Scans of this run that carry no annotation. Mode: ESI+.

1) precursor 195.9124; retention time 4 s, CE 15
peak 69.0405 I=621
peak 72.9386 I=405
peak 132.1758 I=476
peak 137.9626 I=837
peak 140.8958 I=594
peak 149.9077 I=567
peak 156.9622 I=458
peak 156.9741 I=999
peak 157.1512 I=752
peak 169.9277 I=567

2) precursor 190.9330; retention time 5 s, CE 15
peak 107.0512 I=184
peak 113.9649 I=184
peak 132.8917 I=155
peak 132.9044 I=999
peak 133.9026 I=299
peak 135.0463 I=649
peak 150.9183 I=175
peak 152.9025 I=184

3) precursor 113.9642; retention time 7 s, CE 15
peak 65.9053 I=217
peak 72.0686 I=203
peak 80.1001 I=461
peak 88.9744 I=290
peak 89.0739 I=999
peak 94.0899 I=261
peak 96.9618 I=301
peak 103.1133 I=203
peak 103.1267 I=232

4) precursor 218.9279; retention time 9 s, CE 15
peak 113.9070 I=509
peak 128.0649 I=217
peak 130.8981 I=207
peak 133.9135 I=999
peak 136.9189 I=254
peak 136.9298 I=603
peak 141.0748 I=254
peak 151.0166 I=273
peak 161.0159 I=217
peak 169.9334 I=254

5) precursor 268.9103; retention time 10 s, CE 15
peak 60.0895 I=170
peak 70.0156 I=320
peak 105.0364 I=184
peak 133.1753 I=150
peak 141.8385 I=345
peak 165.9253 I=267
peak 176.8668 I=180
peak 192.8696 I=286
peak 210.8809 I=999
peak 219.8936 I=204

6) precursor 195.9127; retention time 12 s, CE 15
peak 108.0531 I=999
peak 120.9557 I=210
peak 136.9325 I=270
peak 167.9175 I=210

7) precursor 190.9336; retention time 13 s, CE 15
peak 89.0373 I=295
peak 96.9602 I=227
peak 107.0506 I=397
peak 132.9050 I=999
peak 133.1741 I=227
peak 135.0461 I=170
peak 143.0207 I=203
peak 143.8570 I=182
peak 150.9129 I=556
peak 168.9214 I=363

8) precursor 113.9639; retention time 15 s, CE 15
peak 74.9407 I=246
peak 77.9124 I=290
peak 81.0211 I=521
peak 93.8729 I=303
peak 99.9573 I=999
peak 100.9950 I=420
peak 113.9653 I=259

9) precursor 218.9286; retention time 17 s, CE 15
peak 93.0446 I=358
peak 118.0649 I=850
peak 131.9207 I=581
peak 132.9037 I=850
peak 133.9124 I=403
peak 143.0695 I=537
peak 169.8890 I=432
peak 178.9129 I=462
peak 181.9206 I=999
peak 216.0772 I=313

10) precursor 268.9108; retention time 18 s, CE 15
peak 52.9765 I=462
peak 85.9602 I=537
peak 92.0601 I=999
peak 111.1482 I=342
peak 122.9332 I=387
peak 139.8644 I=376
peak 192.8769 I=456
peak 210.8869 I=376
peak 226.8912 I=376
peak 226.9182 I=365

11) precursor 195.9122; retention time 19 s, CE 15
peak 63.9867 I=470
peak 102.8682 I=809
peak 122.9516 I=833
peak 134.9432 I=642
peak 136.0456 I=523
peak 138.0852 I=856
peak 138.9533 I=975
peak 151.0044 I=523
peak 172.8681 I=738
peak 175.7903 I=999

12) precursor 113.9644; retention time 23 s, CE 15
peak 54.6324 I=999
peak 57.9160 I=729
peak 59.5541 I=899
peak 67.6333 I=964
peak 74.2760 I=666
peak 75.0148 I=599
peak 78.1817 I=533
peak 87.9958 I=733
peak 91.2915 I=599
peak 92.4513 I=899

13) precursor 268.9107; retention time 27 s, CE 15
peak 84.0830 I=386
peak 129.9394 I=358
peak 133.9108 I=450
peak 156.8762 I=408
peak 166.9305 I=293
peak 168.0974 I=329
peak 192.8681 I=545
peak 203.1912 I=279
peak 210.8801 I=999
peak 212.8745 I=436

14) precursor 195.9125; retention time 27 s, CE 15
peak 111.9676 I=712
peak 113.9682 I=476
peak 120.9497 I=976
peak 120.9568 I=500
peak 128.1070 I=428
peak 132.9030 I=428
peak 134.9463 I=547
peak 156.0854 I=666
peak 159.9521 I=999
peak 164.1037 I=571

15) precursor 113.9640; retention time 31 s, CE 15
peak 50.9206 I=425
peak 65.0042 I=468
peak 69.0814 I=361
peak 85.0674 I=468
peak 99.1215 I=999
peak 99.8757 I=340
peak 101.9822 I=723
peak 109.9807 I=404

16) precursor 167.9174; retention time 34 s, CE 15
peak 71.9305 I=368
peak 72.9382 I=328
peak 92.0488 I=999
peak 100.9347 I=328
peak 104.9490 I=431
peak 109.0663 I=697
peak 122.9548 I=349
peak 128.0627 I=574
peak 154.0937 I=287

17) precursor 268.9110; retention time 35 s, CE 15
peak 72.9345 I=314
peak 132.9035 I=166
peak 140.0935 I=160
peak 182.8293 I=290
peak 192.8711 I=999
peak 194.8706 I=271
peak 208.8872 I=204
peak 210.8070 I=173
peak 210.8826 I=654
peak 227.1373 I=191

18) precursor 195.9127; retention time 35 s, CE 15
peak 109.1138 I=999
peak 110.0954 I=715
peak 120.9546 I=565
peak 122.9569 I=539
peak 157.1425 I=488
peak 165.0697 I=770

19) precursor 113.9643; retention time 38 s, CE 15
peak 51.6415 I=557
peak 52.5495 I=246
peak 54.8507 I=342
peak 54.9214 I=475
peak 60.5880 I=639
peak 66.7895 I=491
peak 87.1476 I=655
peak 91.3792 I=360
peak 96.9881 I=999
peak 111.4822 I=573

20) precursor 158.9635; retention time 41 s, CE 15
peak 92.0564 I=999

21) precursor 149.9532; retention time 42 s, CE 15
peak 130.2931 I=999

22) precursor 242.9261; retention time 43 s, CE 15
peak 85.9761 I=686
peak 96.9723 I=999
peak 107.1414 I=717
peak 120.1147 I=838
peak 121.0914 I=656
peak 133.8280 I=717
peak 179.0038 I=737
peak 179.7986 I=777
peak 181.1965 I=726
peak 232.9390 I=646

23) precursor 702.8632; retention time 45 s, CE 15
peak 169.9877 I=784
peak 191.0413 I=999
peak 274.8962 I=588
peak 319.3957 I=831
peak 325.7543 I=504
peak 400.8480 I=672
peak 411.9636 I=514
peak 453.9618 I=439
peak 521.2192 I=467
peak 691.6448 I=514

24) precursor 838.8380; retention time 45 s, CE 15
peak 191.0433 I=739
peak 192.0151 I=716
peak 364.8623 I=682
peak 396.8507 I=682
peak 408.1312 I=599
peak 456.7123 I=649
peak 508.0508 I=666
peak 513.9351 I=999
peak 652.9082 I=799
peak 752.8121 I=633

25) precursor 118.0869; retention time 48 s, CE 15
peak 117.2780 I=176
peak 118.0876 I=999

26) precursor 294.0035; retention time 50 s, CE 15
peak 55.9373 I=922
peak 98.9747 I=589
peak 114.9469 I=615
peak 126.9492 I=589
peak 131.9542 I=538
peak 135.9600 I=666
peak 161.0271 I=999
peak 195.1132 I=661
peak 207.1236 I=897
peak 251.1455 I=410

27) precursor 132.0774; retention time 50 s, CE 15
peak 77.0389 I=999

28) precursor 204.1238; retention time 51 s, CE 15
peak 84.0823 I=105
peak 85.0293 I=999
peak 118.0661 I=44
peak 144.1018 I=150
peak 145.0493 I=41

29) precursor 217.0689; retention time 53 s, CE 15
peak 85.0291 I=999
peak 116.0683 I=74
peak 142.9446 I=50
peak 143.0339 I=50
peak 144.1018 I=230
peak 162.0576 I=72
peak 175.0069 I=45
peak 176.0710 I=101
peak 183.8739 I=143
peak 203.0348 I=42

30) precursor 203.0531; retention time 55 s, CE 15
peak 55.9520 I=666
peak 85.0306 I=999
peak 109.8750 I=410
peak 143.0158 I=384
peak 144.1014 I=371
peak 169.0675 I=500
peak 172.0003 I=538
peak 176.1861 I=743
peak 176.8744 I=474
peak 203.0546 I=448

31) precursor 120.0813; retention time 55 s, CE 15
peak 91.1005 I=188
peak 93.1078 I=223
peak 103.0526 I=999
peak 103.0568 I=766
peak 118.0690 I=276
peak 120.0808 I=414

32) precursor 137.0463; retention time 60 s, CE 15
peak 60.9798 I=474
peak 81.0015 I=406
peak 93.0557 I=999
peak 103.9328 I=356
peak 105.0589 I=440
peak 110.8444 I=660
peak 116.0676 I=390
peak 119.0388 I=323
peak 130.8951 I=474
peak 137.0452 I=576

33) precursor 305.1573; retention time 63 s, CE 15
peak 92.9750 I=8
peak 137.0353 I=7
peak 144.8650 I=8
peak 175.0618 I=6
peak 208.0615 I=8
peak 209.2058 I=6
peak 244.8997 I=9
peak 258.9407 I=8
peak 283.9174 I=6
peak 305.1569 I=999

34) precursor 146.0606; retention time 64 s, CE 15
peak 91.0547 I=251
peak 93.0695 I=223
peak 117.0570 I=625
peak 118.0675 I=999
peak 146.0623 I=536

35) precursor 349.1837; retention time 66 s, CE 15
peak 349.1832 I=999

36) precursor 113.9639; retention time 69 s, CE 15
peak 89.0409 I=999

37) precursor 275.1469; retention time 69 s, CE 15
peak 72.9380 I=580
peak 124.0605 I=594
peak 134.9186 I=432
peak 134.9594 I=416
peak 154.9650 I=648
peak 169.1340 I=540
peak 184.8629 I=621
peak 201.0447 I=932
peak 234.9507 I=999
peak 275.1467 I=465

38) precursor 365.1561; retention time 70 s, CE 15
peak 144.0772 I=215
peak 209.8732 I=999
peak 210.8857 I=184
peak 211.8875 I=241
peak 227.8859 I=407
peak 228.8913 I=217
peak 229.8987 I=197
peak 248.8354 I=201
peak 254.0856 I=302
peak 332.9619 I=250

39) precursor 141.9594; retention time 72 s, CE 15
peak 57.9442 I=415
peak 64.0286 I=395
peak 86.9408 I=380
peak 91.0573 I=999
peak 100.9596 I=719
peak 102.9562 I=899
peak 116.0629 I=699
peak 117.0553 I=360
peak 118.0699 I=420
peak 119.1450 I=520

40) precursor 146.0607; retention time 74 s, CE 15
peak 102.0525 I=639
peak 103.9537 I=599
peak 104.0510 I=713
peak 118.0648 I=639
peak 118.0731 I=999
peak 118.9663 I=679

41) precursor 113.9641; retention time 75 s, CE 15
peak 58.9600 I=434
peak 65.0294 I=469
peak 72.9356 I=999
peak 78.0460 I=792
peak 85.0020 I=358
peak 90.0460 I=434
peak 90.0792 I=452
peak 109.9372 I=509

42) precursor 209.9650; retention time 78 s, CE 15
peak 104.9603 I=250
peak 116.9314 I=207
peak 126.9456 I=126
peak 132.0804 I=200
peak 132.9043 I=999
peak 133.9052 I=141
peak 140.9634 I=163
peak 150.9181 I=283
peak 151.9125 I=155
peak 194.1069 I=185

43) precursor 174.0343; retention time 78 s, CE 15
peak 84.9636 I=962
peak 110.0820 I=555
peak 112.9684 I=777
peak 114.9845 I=999
peak 123.8925 I=732
peak 146.0915 I=555

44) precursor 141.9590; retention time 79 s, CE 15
peak 61.0864 I=297
peak 65.8824 I=343
peak 71.0933 I=500
peak 84.1029 I=656
peak 98.9604 I=453
peak 102.0123 I=484
peak 113.9933 I=294
peak 115.0909 I=515
peak 123.8901 I=999
peak 129.1581 I=827

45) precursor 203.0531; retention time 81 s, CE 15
peak 97.9694 I=901
peak 100.9291 I=634
peak 117.0579 I=707
peak 130.0687 I=634
peak 130.9824 I=999
peak 150.9127 I=560
peak 185.1331 I=585

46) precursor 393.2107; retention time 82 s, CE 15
peak 118.9224 I=16
peak 128.8726 I=19
peak 218.8457 I=25
peak 278.8326 I=19
peak 286.8061 I=17
peak 311.8389 I=18
peak 323.8711 I=15
peak 332.9906 I=19
peak 379.7058 I=19
peak 393.2101 I=999

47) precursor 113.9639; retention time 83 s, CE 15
peak 59.9208 I=999
peak 86.8778 I=287
peak 96.8779 I=161
peak 103.9863 I=310
peak 110.0821 I=448
peak 110.9418 I=287

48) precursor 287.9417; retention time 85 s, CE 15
peak 132.9031 I=535
peak 146.9345 I=290
peak 150.9147 I=999
peak 159.0284 I=324
peak 166.9348 I=320
peak 166.9593 I=329
peak 168.9315 I=342
peak 209.8749 I=428
peak 210.8715 I=361
peak 282.0334 I=200

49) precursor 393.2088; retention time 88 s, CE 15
peak 65.0770 I=7
peak 234.8440 I=5
peak 245.8982 I=6
peak 249.8325 I=7
peak 269.8992 I=7
peak 278.8371 I=6
peak 278.8817 I=6
peak 285.3323 I=7
peak 303.9891 I=6
peak 393.2097 I=999

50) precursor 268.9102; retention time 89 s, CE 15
peak 112.9696 I=427
peak 130.9624 I=316
peak 132.9054 I=774
peak 136.0631 I=418
peak 150.9108 I=942
peak 150.9161 I=381
peak 167.9186 I=324
peak 192.8693 I=588
peak 209.8748 I=529
peak 210.8825 I=999

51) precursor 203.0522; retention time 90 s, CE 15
peak 60.9698 I=470
peak 60.9997 I=372
peak 62.9897 I=999
peak 97.9456 I=509
peak 118.0659 I=411
peak 127.8889 I=392
peak 138.9647 I=529
peak 140.9672 I=392
peak 150.9074 I=431
peak 151.0347 I=509

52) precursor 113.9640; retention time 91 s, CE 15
peak 60.0666 I=847
peak 63.0182 I=999
peak 80.0613 I=413
peak 89.0388 I=737
peak 99.0823 I=496
peak 106.9405 I=739

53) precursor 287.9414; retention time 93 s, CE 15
peak 98.0575 I=197
peak 111.8937 I=223
peak 130.9111 I=223
peak 132.9005 I=275
peak 151.9196 I=473
peak 192.8724 I=282
peak 209.8722 I=999
peak 210.8829 I=561
peak 227.8896 I=361
peak 231.8932 I=186

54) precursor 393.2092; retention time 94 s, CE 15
peak 59.9734 I=7
peak 113.8884 I=8
peak 120.0916 I=7
peak 150.0232 I=10
peak 156.8893 I=7
peak 232.8783 I=8
peak 261.7228 I=7
peak 276.0503 I=8
peak 345.3794 I=8
peak 393.2098 I=999

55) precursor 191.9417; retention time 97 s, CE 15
peak 72.9376 I=272
peak 94.0473 I=158
peak 107.0484 I=227
peak 132.9008 I=396
peak 132.9066 I=393
peak 133.9066 I=386
peak 150.9184 I=999
peak 165.0651 I=131
peak 168.9249 I=517

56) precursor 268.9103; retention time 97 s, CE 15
peak 132.9033 I=999
peak 150.9132 I=417
peak 150.9175 I=280
peak 168.9242 I=126
peak 169.9244 I=185
peak 191.9437 I=241
peak 192.8692 I=145
peak 210.8813 I=511
peak 212.8670 I=222
peak 228.8945 I=211

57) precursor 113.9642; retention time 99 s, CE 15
peak 54.0621 I=603
peak 56.9797 I=586
peak 72.9382 I=655
peak 100.1140 I=999
peak 113.9606 I=758

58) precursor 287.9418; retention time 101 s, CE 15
peak 111.1163 I=203
peak 132.9905 I=163
peak 149.9641 I=199
peak 150.9157 I=248
peak 168.9245 I=236
peak 192.8736 I=187
peak 209.8739 I=999
peak 227.8810 I=276
peak 230.8864 I=175
peak 263.8998 I=232

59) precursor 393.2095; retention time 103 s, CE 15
peak 149.0234 I=18
peak 188.1325 I=27
peak 232.0059 I=25
peak 249.8326 I=31
peak 267.8407 I=27
peak 274.0745 I=27
peak 307.8194 I=20
peak 314.3116 I=19
peak 384.9815 I=31
peak 393.2089 I=999

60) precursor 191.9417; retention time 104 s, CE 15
peak 87.9533 I=521
peak 107.0462 I=350
peak 108.9731 I=324
peak 113.9631 I=322
peak 132.9050 I=887
peak 134.9011 I=563
peak 150.9130 I=999
peak 151.9135 I=450
peak 157.9532 I=535
peak 165.0707 I=394

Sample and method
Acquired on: Waters SYNAPT G2-S
